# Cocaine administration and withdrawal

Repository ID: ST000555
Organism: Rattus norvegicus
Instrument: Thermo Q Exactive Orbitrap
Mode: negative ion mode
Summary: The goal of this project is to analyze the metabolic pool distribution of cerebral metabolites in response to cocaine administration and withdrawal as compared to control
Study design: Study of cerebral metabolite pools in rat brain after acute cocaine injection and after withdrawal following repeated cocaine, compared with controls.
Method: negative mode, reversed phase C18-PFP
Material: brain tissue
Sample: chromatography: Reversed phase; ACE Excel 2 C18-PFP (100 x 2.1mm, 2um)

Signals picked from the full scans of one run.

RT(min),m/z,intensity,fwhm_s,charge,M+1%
4.62,408.3,5.8e3,3,-,-
4.62,491.2,5.8e3,4,-,-
4.63,187.2,1.2e4,2,-,-
4.63,405.3,7.1e3,2,-,-
4.63,328.5,5.8e3,2,-,-
4.63,329.3,5.8e3,4,-,-
4.64,621.5,2.9e4,2,1,46
4.64,226.2,1.0e4,2,-,-
4.64,310.3,8.3e3,2,-,-
4.64,291.1,6.0e3,3,-,-
4.65,505.1,6.7e3,6,-,-
4.65,586.3,6.1e3,3,-,-
4.65,416.4,6.0e3,5,-,-
4.65,377.0,4.2e4,2,1,23
4.65,587.0,3.2e4,2,1,44
4.65,609.3,2.2e4,3,1,39
4.65,399.1,1.1e4,5,-,-
4.65,631.3,1.1e4,3,1,29
4.65,398.4,1.1e4,3,-,-
4.65,463.4,7.5e3,4,-,-
4.65,777.3,6.5e3,3,-,-
4.65,737.1,6.4e3,2,-,-
4.65,236.2,6.4e3,1,-,-
4.65,966.3,6.3e3,3,-,-
4.66,299.3,2.2e4,2,1,29
4.66,649.3,1.1e4,3,1,46
4.66,338.2,7.7e3,2,-,-
4.66,626.4,7.5e3,1,-,-
4.66,421.1,7.2e3,2,-,-
4.66,671.2,7.1e3,3,1,52
4.67,416.9,3.3e4,1,-,-
4.67,667.3,1.6e4,2,1,36
4.67,351.3,1.2e4,2,-,-
4.67,689.3,1.1e4,2,1,48
4.67,391.2,8.4e3,2,-,-
4.67,457.2,7.5e3,2,-,-
4.67,629.2,7.3e3,4,-,-
4.67,772.6,7.3e3,2,-,-
4.67,431.2,6.5e3,5,-,-
4.67,998.5,5.9e3,6,-,-
